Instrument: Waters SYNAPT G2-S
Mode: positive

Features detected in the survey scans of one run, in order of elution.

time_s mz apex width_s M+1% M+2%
349 414.178 6.8e2 20 - -
352 467.187 3.2e3 79 - -
352 223.096 3.2e3 34 - -
352 137.060 2.4e3 45 - -
352 247.133 2.4e3 24 - -
352 225.110 2.0e3 21 - -
352 151.075 1.8e3 29 - -
352 333.130 1.8e3 25 - -
352 342.134 1.5e3 29 - -
352 245.117 1.4e3 45 - -
352 265.105 1.2e3 29 - -
352 314.141 1.2e3 29 - -
357 147.080 3.1e3 46 - -
357 324.181 1.9e3 29 - -
357 196.975 1.4e3 37 - -
357 159.080 1.2e3 21 - -
357 187.112 1.2e3 70 - -
361 454.211 3.2e3 62 - -
361 105.070 3.0e3 46 - -
361 107.086 2.3e3 62 - -
361 217.122 2.1e3 82 - -
361 214.986 1.2e3 54 - -
366 133.065 3.3e3 29 - -
366 263.126 3.2e3 42 - -
366 217.158 3.1e3 50 - -
366 117.070 2.9e3 17 - -
366 229.124 2.8e3 22 - -
366 235.094 2.7e3 17 - -
366 161.096 2.5e3 50 - -
366 322.201 1.7e3 33 - -
366 471.156 1.5e3 25 - -
366 121.065 1.4e3 42 - -
366 363.105 1.3e3 37 - -
366 165.070 1.1e3 58 - -
366 227.143 9.0e2 46 - -
369 221.153 2.7e3 67 - -
369 119.086 2.5e3 87 - -
369 409.219 2.0e3 67 - -
369 379.172 1.9e3 41 - -
369 215.143 1.6e3 46 - -
369 141.070 1.4e3 83 - -
369 439.157 1.3e3 29 - -
369 311.182 1.1e3 21 - -
374 205.159 3.0e3 34 - -
374 118.065 2.9e3 62 - -
374 399.199 2.8e3 29 - -
374 508.152 2.6e3 24 - -
374 479.186 2.5e3 50 - -
374 177.127 2.1e3 63 - -
374 560.304 1.5e3 29 - -
374 315.177 1.4e3 38 - -
378 233.116 3.2e3 46 - -
378 171.117 2.3e3 67 - -
378 433.182 2.2e3 62 - -
378 301.142 2.1e3 38 - -
378 129.069 1.9e3 75 - -
378 259.131 1.9e3 54 - -
378 325.198 1.8e3 46 - -
378 128.062 1.8e3 82 - -
378 143.086 1.6e3 82 - -
378 189.127 1.6e3 75 - -
378 157.101 1.5e3 82 - -
378 492.274 1.2e3 24 - -
378 259.168 1.2e3 33 - -
378 551.244 1.1e3 41 - -
381 283.152 2.7e3 29 - -
381 401.213 2.6e3 16 - -
381 451.156 2.3e3 26 - -
381 441.171 2.1e3 29 - -
381 471.218 2.0e3 21 - -
381 539.279 2.0e3 50 - -
381 319.151 2.0e3 50 - -
381 323.146 2.0e3 55 - -
381 335.146 1.9e3 34 - -
381 291.157 1.7e3 70 - -
381 163.112 1.5e3 67 - -
381 307.152 1.4e3 75 - -
381 251.162 1.3e3 41 - -
381 499.249 9.3e2 41 - -
386 229.158 3.2e3 17 - -
386 409.183 3.0e3 21 - -
386 397.182 3.0e3 17 - -
386 247.169 2.8e3 53 - -
386 381.189 2.7e3 29 - -
386 355.136 2.4e3 36 - -
386 509.233 2.2e3 24 - -
386 372.273 2.1e3 21 - -
386 305.173 2.0e3 62 - -
386 177.164 2.0e3 33 - -
386 205.122 1.8e3 38 - -
386 363.177 1.7e3 50 - -
386 135.081 1.7e3 58 - -
386 211.148 1.5e3 45 - -
386 273.185 1.5e3 45 - -
386 241.194 1.5e3 45 - -
386 557.292 1.2e3 29 - -
386 173.096 1.1e3 66 - -
390 323.183 3.1e3 53 - -
390 249.147 2.7e3 33 - -
390 411.235 2.6e3 29 - -
390 337.162 2.5e3 25 - -
390 299.235 2.5e3 25 - -
390 109.101 2.4e3 67 - -
390 239.163 2.1e3 67 - -
390 185.133 2.1e3 79 - -
390 277.178 1.9e3 50 - -
390 219.138 1.8e3 58 - -
390 227.179 1.5e3 54 - -
390 297.183 1.5e3 24 - -
390 335.220 1.3e3 58 - -
390 333.205 1.2e3 22 - -
390 191.143 1.2e3 70 - -
390 335.183 1.2e3 87 - -
395 261.147 3.0e3 41 - -
395 263.162 2.6e3 50 - -
395 339.177 2.3e3 55 - -
395 353.193 2.2e3 55 - -
395 333.166 1.8e3 42 - -
395 149.133 1.8e3 70 - -
395 249.185 1.6e3 67 - -
395 301.216 1.4e3 42 - -
395 493.201 1.4e3 29 - -
395 361.163 1.0e3 25 - -
398 429.208 3.1e3 17 - -
398 273.147 2.1e3 12 - -
398 175.148 1.8e3 75 - -
398 261.184 1.6e3 37 - -
398 417.223 8.9e2 42 - -
398 423.197 8.4e2 25 - -
403 275.161 2.9e3 16 - -
403 355.208 2.8e3 29 - -
403 169.102 2.6e3 21 - -
403 204.087 2.4e3 50 - -
403 175.112 2.0e3 58 - -
403 395.204 1.9e3 41 - -
403 303.157 1.5e3 50 - -
403 307.189 1.5e3 58 - -
403 377.193 1.5e3 79 - -
403 289.178 1.4e3 25 - -
403 351.178 1.2e3 71 - -
403 345.168 1.2e3 50 - -
407 386.289 3.0e3 21 - -
407 393.224 2.8e3 45 - -
407 384.273 2.8e3 46 - -
407 419.237 2.5e3 25 - -
407 309.167 2.3e3 67 - -
407 203.143 2.3e3 63 - -
407 413.265 2.0e3 135 - -
407 467.224 2.0e3 37 - -
407 243.211 1.8e3 25 - -
407 477.210 1.8e3 24 - -
407 537.265 1.6e3 63 - -
407 319.189 1.5e3 38 - -
407 279.194 8.0e2 34 - -
407 435.235 7.3e2 46 - -
407 137.096 6.3e2 29 - -
410 439.228 3.0e3 25 - -
410 487.229 2.7e3 33 - -
410 309.204 2.6e3 25 - -
410 193.122 2.6e3 50 - -
410 507.214 2.2e3 16 - -
410 347.183 2.1e3 66 - -
410 443.222 2.1e3 16 - -
410 251.200 2.0e3 21 - -
410 425.213 1.8e3 46 - -
410 303.194 1.8e3 25 - -
410 301.178 1.7e3 29 - -
410 329.171 9.5e2 29 - -
410 283.170 8.7e2 17 - -
410 373.198 8.5e2 32 - -
410 291.193 8.4e2 20 - -
410 493.240 8.2e2 49 - -
410 263.200 6.4e2 41 - -
410 521.234 5.9e2 29 - -
415 377.229 1.8e3 46 - -
415 305.246 1.8e3 25 - -
415 421.218 1.6e3 16 - -
415 523.249 1.4e3 24 - -
415 203.107 1.3e3 33 - -
415 375.214 1.2e3 53 - -
415 207.137 1.1e3 53 - -
419 232.997 2.8e3 25 - -
419 487.250 2.6e3 25 - -
419 213.164 2.6e3 17 - -
419 189.164 2.5e3 53 - -
419 379.209 1.8e3 42 - -
419 207.174 1.8e3 34 - -
419 459.193 1.7e3 41 - -
419 567.273 1.3e3 29 - -
419 563.281 1.3e3 22 - -
419 541.297 1.0e3 29 - -
419 477.243 7.8e2 32 - -
419 468.226 7.7e2 20 - -
424 395.168 1.8e3 33 - -
424 523.286 1.3e3 44 - -
424 166.084 1.1e3 74 - -
424 125.986 8.3e2 73 - -
424 331.188 7.2e2 24 - -
427 631.344 2.5e3 25 - -
427 469.239 1.6e3 49 - -
